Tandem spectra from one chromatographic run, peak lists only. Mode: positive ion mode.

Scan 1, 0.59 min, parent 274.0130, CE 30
strong (>30%): 114.2432 183.9819
medium (5-30%): 61.3906 64.1642 65.5319 81.6572 86.2099 87.3947 124.3722 126.9678 161.5234 176.5153

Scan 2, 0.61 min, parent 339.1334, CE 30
strong (>30%): 339.1329
weak (<5%): 59.0611 92.1010

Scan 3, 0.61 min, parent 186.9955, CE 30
strong (>30%): 104.9927
medium (5-30%): 92.0998 92.1052 98.9845 123.1567 140.9949
weak (<5%): 78.9877 118.0047

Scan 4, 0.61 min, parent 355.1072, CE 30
strong (>30%): 355.1068
weak (<5%): 65.8892 92.1049 154.8384 224.8126 260.9439 293.0092 298.6960 321.3015

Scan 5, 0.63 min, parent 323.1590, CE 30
strong (>30%): 323.1589
weak (<5%): 92.1045 109.0288 127.0388 207.0052

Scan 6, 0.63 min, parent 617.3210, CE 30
strong (>30%): 339.1329

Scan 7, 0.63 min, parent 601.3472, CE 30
strong (>30%): 323.1590

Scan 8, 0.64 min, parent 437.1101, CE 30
strong (>30%): 355.1065
medium (5-30%): 92.1006 92.1057 187.2383 243.8172 335.1530 339.1334 353.1620
weak (<5%): 60.9135 149.1749 211.9407

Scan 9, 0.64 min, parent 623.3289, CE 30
strong (>30%): 323.1592
medium (5-30%): 623.3346
weak (<5%): 323.1986 363.1529

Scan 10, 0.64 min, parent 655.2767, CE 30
strong (>30%): 355.1067
medium (5-30%): 74.9873 82.0896 92.1035 107.9616 337.4128 339.1320

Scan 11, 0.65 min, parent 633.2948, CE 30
strong (>30%): 355.1070
medium (5-30%): 92.1047 240.2460 288.8214 304.9679 330.9759

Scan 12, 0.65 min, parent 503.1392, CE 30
strong (>30%): 339.1329
medium (5-30%): 92.1034 323.1585 407.4596

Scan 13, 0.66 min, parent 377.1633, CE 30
strong (>30%): 335.1526
medium (5-30%): 209.1161 273.0219 313.8532 334.0960 336.1129 353.1633 354.1245

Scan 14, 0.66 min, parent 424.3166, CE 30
strong (>30%): 59.0612 323.1585
medium (5-30%): 71.0683 108.8732 218.0504 218.0741 399.4287

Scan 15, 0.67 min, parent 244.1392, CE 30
strong (>30%): 119.0190 142.0349 161.0657 179.0760
medium (5-30%): 92.1036 101.0089 124.0239 137.0294 160.0454 179.0396 184.0821 203.0527
weak (<5%): 161.0291 215.1130

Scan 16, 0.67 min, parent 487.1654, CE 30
strong (>30%): 323.1588
medium (5-30%): 59.0612 273.0277 292.2550 343.0050 354.9622 461.6940

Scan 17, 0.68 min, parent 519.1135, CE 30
strong (>30%): 59.0612 265.8015 355.1059 399.1404
medium (5-30%): 57.0361 111.8883 122.0301 138.8614 196.0211 214.0011 314.6725 349.9542

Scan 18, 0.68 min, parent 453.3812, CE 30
strong (>30%): 59.0612
medium (5-30%): 167.8741 175.0279 192.0422 355.1071

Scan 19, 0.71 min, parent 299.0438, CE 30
strong (>30%): 299.0427
medium (5-30%): 52.0236 85.9014 92.1025 225.9283

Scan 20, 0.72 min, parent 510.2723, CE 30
strong (>30%): 73.0228 82.8952 308.9140 317.6892

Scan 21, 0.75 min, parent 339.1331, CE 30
strong (>30%): 53.2831 59.3186 62.7823 64.3918 79.4841 92.1038 111.2173 160.3411 255.2964 258.6921 339.1326
medium (5-30%): 50.1148

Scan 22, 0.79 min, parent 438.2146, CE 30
strong (>30%): 76.0791 92.1023 117.8739 167.9017

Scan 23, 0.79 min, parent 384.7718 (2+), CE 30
strong (>30%): 102.0918 384.7695
medium (5-30%): 67.0057 73.1062 73.6079 87.8105 93.2750 93.8015 108.8343 109.2849 119.9352 123.1174 334.7272 585.3698

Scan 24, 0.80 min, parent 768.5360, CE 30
strong (>30%): 102.0918 184.1698 385.2687 768.5297
medium (5-30%): 126.1375 126.9316 185.0213 245.1772 521.6404

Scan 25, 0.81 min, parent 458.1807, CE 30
strong (>30%): 61.0897 108.8999 153.0204 187.8750 207.0469 387.1088 400.1668

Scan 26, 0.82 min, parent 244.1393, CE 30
strong (>30%): 119.0192 142.0347 161.0658 179.0761
medium (5-30%): 101.0089 124.0247 137.0294 160.0454 161.0296 184.0817
weak (<5%): 129.0355 143.0551 179.0401 203.0526

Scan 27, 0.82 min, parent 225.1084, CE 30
strong (>30%): 119.0192 142.0349 161.0659
medium (5-30%): 101.0086 124.0246 137.0296 160.0452 179.0764 184.0821
weak (<5%): 165.0509 207.1490

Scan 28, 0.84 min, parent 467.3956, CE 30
strong (>30%): 59.0612
weak (<5%): 56.0719 59.0842 77.9633 134.1167 184.1430 238.0496 458.2139

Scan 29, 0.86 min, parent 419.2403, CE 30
strong (>30%): 92.1047 135.0800 209.1175 419.2384
medium (5-30%): 58.0676 371.9234

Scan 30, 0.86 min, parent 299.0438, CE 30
strong (>30%): 92.1018 299.0427
medium (5-30%): 57.0199 62.0711 92.1067 234.8244 240.2307

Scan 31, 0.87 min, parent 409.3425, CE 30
strong (>30%): 57.0003 92.1028 95.0862 148.8932 296.7213 356.2950 357.2816 374.3103

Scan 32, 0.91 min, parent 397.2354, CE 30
strong (>30%): 267.1226
medium (5-30%): 59.0614 92.1014 107.0494 119.1579 149.1059 219.9559 225.0715 267.3309

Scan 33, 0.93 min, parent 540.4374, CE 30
strong (>30%): 210.1858 239.2115 260.2006 313.2476 540.4365
medium (5-30%): 92.1004 92.1053 104.0709 277.2267 488.0845

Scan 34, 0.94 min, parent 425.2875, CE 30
strong (>30%): 92.1040 425.2862
medium (5-30%): 59.0176 81.9635 334.9973

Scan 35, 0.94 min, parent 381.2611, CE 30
strong (>30%): 171.0624 381.2598
medium (5-30%): 56.5989 59.8290 72.0542 80.7235

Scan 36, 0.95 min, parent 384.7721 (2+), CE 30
strong (>30%): 92.1034 102.0918 234.1777 284.6827 334.7287 384.7708
medium (5-30%): 57.0710 91.6965 92.0978 245.1234 397.8214 546.6135 654.9368 737.4898

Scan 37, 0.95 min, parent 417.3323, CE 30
strong (>30%): 59.0612
medium (5-30%): 53.0031 213.1254 233.1683 251.2077 265.8235

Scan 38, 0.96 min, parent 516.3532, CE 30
strong (>30%): 68.0691 68.0903 74.0757 84.1074 92.1017 119.1443 123.1550 166.9256 218.9639 219.1745 346.0942

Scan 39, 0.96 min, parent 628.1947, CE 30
strong (>30%): 76.9110 79.9653 94.1205 180.0766

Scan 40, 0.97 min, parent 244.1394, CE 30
strong (>30%): 119.0191 142.0349 161.0658 179.0760
medium (5-30%): 101.0087 124.0246 137.0295 143.0547 160.0453 184.0818
weak (<5%): 179.0401

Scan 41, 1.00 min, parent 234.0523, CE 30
strong (>30%): 192.0409
medium (5-30%): 59.0612 95.8943 131.8218 133.0045 133.9884 151.0152 174.0312 175.0152 176.0000 194.0099

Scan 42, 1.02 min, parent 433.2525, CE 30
strong (>30%): 59.0612 65.9556 86.9118 87.0057 92.1042 256.1035 357.7052

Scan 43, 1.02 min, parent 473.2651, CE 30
strong (>30%): 59.0612 92.1009 92.1063
medium (5-30%): 96.8896 96.9719 216.0211 455.9562

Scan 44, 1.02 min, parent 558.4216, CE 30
strong (>30%): 52.9899 68.0232 89.0604 92.1050 164.8061 242.0279 293.0660 418.3009

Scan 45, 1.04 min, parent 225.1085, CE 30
strong (>30%): 119.0191 142.0349 161.0657
medium (5-30%): 101.0089 124.0245 137.0296 160.0453 179.0762
weak (<5%): 92.1014 165.0504

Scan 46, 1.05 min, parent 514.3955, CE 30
strong (>30%): 56.9432 66.9569 85.1017 87.0510 89.0599 92.1033 111.9064 133.0863 198.7838 315.7732 475.7990

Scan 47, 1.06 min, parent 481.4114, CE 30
strong (>30%): 59.0612
medium (5-30%): 73.0387 82.0797 92.1031 233.9749 448.4494
weak (<5%): 54.9465 64.0249

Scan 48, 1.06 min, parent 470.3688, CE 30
strong (>30%): 89.0602 133.0858
medium (5-30%): 65.9367 74.9226 126.8647 158.9437 264.7826 282.0668

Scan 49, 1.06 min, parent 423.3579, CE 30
strong (>30%): 59.0613 92.0998 92.1049 121.9825 212.0575 213.0596 241.7235 269.2525 370.3101 371.2968

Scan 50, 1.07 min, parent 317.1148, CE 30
strong (>30%): 51.9389 88.9383 92.1014 92.8574 212.1150

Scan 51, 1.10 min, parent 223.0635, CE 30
strong (>30%): 98.9757 149.0229 223.0635
medium (5-30%): 92.1053 116.9858 207.0332

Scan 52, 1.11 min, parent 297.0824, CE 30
strong (>30%): 59.0612 281.0507 283.0292
medium (5-30%): 54.9987 92.1011 181.9873 194.1097 239.1056 266.9994

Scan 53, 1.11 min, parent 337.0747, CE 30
strong (>30%): 92.1025 160.1034 193.1972 222.9035 337.0745

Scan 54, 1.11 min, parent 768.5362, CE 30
strong (>30%): 184.1689 192.0920 225.0899 394.0374 479.2690 718.7455

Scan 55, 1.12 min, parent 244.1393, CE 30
strong (>30%): 119.0191 142.0349 161.0658 179.0763
medium (5-30%): 101.0087 124.0245 137.0294 160.0456 184.0821
weak (<5%): 179.0414 210.8052

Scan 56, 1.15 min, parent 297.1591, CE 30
strong (>30%): 59.0613 239.1061
medium (5-30%): 55.9150 128.8588 256.2614 283.0299

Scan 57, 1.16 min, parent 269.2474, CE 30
strong (>30%): 74.1869 95.0860 104.9927 105.6939 123.5796 223.9045
medium (5-30%): 50.1752 67.1287 87.6610

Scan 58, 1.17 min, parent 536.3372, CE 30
strong (>30%): 536.3377
medium (5-30%): 89.9126 92.1023 102.0919 135.1453 174.9708 371.4160 478.8608

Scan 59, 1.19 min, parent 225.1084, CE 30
strong (>30%): 119.0191 142.0349 161.0658
medium (5-30%): 92.1055 101.0087 124.0245 137.0296 160.0454 179.0762
weak (<5%): 92.1004 184.0813

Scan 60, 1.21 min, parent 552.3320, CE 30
strong (>30%): 552.3328
medium (5-30%): 58.0660 92.1021 126.0123 135.0807 227.9484 237.2323 278.9162 303.2000 368.3117 510.5990

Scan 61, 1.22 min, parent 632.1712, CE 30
strong (>30%): 66.9834 92.1007 92.1057 131.0387 495.0617 571.1920 584.7788 632.1715

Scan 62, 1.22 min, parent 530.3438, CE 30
strong (>30%): 92.1028 170.1543 410.1725
medium (5-30%): 53.3345 54.1342 54.3605 54.8363 80.7160 82.7329

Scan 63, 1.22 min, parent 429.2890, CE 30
strong (>30%): 59.0613
medium (5-30%): 70.9566 92.1013 92.1059 179.0790 274.2866 303.8276 315.1794 337.4193 398.1742

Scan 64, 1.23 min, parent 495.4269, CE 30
strong (>30%): 59.0612

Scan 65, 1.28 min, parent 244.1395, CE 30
strong (>30%): 119.0191 142.0348 161.0657 179.0762
medium (5-30%): 101.0088 124.0247 137.0293 160.0457 184.0819
weak (<5%): 143.0550

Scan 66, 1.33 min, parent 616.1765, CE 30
strong (>30%): 78.9828 92.1033 192.2343 245.9920 334.2885 342.0315 557.1578 616.1721

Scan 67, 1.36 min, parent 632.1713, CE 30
strong (>30%): 92.1023 181.8229 252.0855 391.7194 618.5413 632.1732
medium (5-30%): 56.9738

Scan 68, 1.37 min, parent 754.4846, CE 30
strong (>30%): 102.0919 754.4832
medium (5-30%): 92.1054 167.9417 202.1063 203.0173 402.7356

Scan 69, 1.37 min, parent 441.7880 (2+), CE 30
strong (>30%): 102.0918 123.1170 334.7270 441.7868
medium (5-30%): 81.0705 84.0816 202.1066 216.1228 234.1769 284.1856 335.2273 485.2864 585.3700 699.4038

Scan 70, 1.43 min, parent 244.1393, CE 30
strong (>30%): 119.0191 142.0349 161.0658 179.0762
medium (5-30%): 101.0088 124.0247 137.0292 143.0556 160.0455 184.0819
weak (<5%): 92.1011 92.1062 161.0294 179.0406

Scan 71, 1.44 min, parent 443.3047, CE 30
strong (>30%): 59.0614
medium (5-30%): 63.8949 106.0866 173.1682

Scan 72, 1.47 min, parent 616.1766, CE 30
strong (>30%): 92.1033 557.1598 616.1743
medium (5-30%): 92.9779 127.8478 232.0112 241.0982 310.8643 464.6928

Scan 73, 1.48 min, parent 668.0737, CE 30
strong (>30%): 92.1023 103.6465 237.2693 656.9437
medium (5-30%): 50.6302 61.3049 136.5003

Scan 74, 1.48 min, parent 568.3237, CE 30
strong (>30%): 92.1044 184.0732 210.1605 427.3052
medium (5-30%): 56.0567 60.0526

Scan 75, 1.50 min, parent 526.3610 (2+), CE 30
strong (>30%): 102.0915 135.0801 209.1172 251.1631 526.3634
medium (5-30%): 83.7991 92.1037 143.6756 202.1077 315.3443 375.7642 385.2693 573.8403 868.5435

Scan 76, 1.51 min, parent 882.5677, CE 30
strong (>30%): 184.1698 401.2827 426.6783 646.7548

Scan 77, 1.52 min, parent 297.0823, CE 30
strong (>30%): 281.0511 283.0296
medium (5-30%): 53.0814 54.0792 59.0612 73.0477 83.0866 91.0580 92.1056 133.0868 225.0428 256.2639 266.9997 279.2304

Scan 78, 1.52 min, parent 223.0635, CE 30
strong (>30%): 92.1027 149.0234 223.0632
medium (5-30%): 134.8991 136.8398

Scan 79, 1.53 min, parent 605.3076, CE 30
strong (>30%): 59.0613 87.0254 125.8372 137.8612 155.0108 210.8113 282.7632 289.2539 418.9447 494.9868

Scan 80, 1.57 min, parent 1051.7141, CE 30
strong (>30%): 102.0916 108.9981 132.1497 134.0005 184.1709 467.3492 473.2971 595.9926 656.3448 861.2163 870.8592 1051.7072

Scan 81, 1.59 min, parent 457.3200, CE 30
strong (>30%): 59.0612
medium (5-30%): 254.2659 282.7533 288.3530 323.3087 382.3144 389.2330

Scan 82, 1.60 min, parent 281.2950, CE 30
strong (>30%): 281.2946

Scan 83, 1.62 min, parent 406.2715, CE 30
strong (>30%): 92.1024 290.2848
medium (5-30%): 79.1096 81.9388 82.0657 179.1337 193.0462 234.1088 269.1067

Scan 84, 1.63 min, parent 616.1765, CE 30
strong (>30%): 92.1028 104.9596 274.2404 557.1592 616.1800

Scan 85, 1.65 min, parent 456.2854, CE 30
strong (>30%): 59.0612
medium (5-30%): 92.1025 100.0597 149.0230 369.4392
weak (<5%): 51.0309

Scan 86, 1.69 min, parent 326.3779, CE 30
strong (>30%): 326.3776
weak (<5%): 186.2215

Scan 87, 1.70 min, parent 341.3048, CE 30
strong (>30%): 57.0343 57.0707 71.0863 81.0705 85.1017 86.0969 95.0856 97.1016 109.1013 173.0955 299.0622 341.3035
medium (5-30%): 120.8368 139.0010

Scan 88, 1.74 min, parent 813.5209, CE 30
strong (>30%): 64.9868 168.1385 176.1118 423.3202 722.7690

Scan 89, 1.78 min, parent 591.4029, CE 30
strong (>30%): 59.0612

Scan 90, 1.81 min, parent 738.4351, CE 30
strong (>30%): 81.0326 92.1024 92.1077 111.8694 145.0604 210.0574 222.0581 445.3113 628.3528

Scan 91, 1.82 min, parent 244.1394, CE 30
strong (>30%): 101.0088 119.0192 142.0348 161.0657 179.0762
medium (5-30%): 92.1009 92.1063 124.0249 137.0298 160.0457 184.0811
weak (<5%): 75.0567 101.9498 143.0561

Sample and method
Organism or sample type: Homo sapiens
Mass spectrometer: Thermo Q Exactive Orbitrap
Study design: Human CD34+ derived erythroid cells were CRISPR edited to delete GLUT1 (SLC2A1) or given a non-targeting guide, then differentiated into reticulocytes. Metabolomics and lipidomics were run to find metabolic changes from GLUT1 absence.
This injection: material: cultured CD34+-derived reticulocytes; extract: MeOH:MeCN:H2O (5:3:2); method: lipidomics, positive mode
Title: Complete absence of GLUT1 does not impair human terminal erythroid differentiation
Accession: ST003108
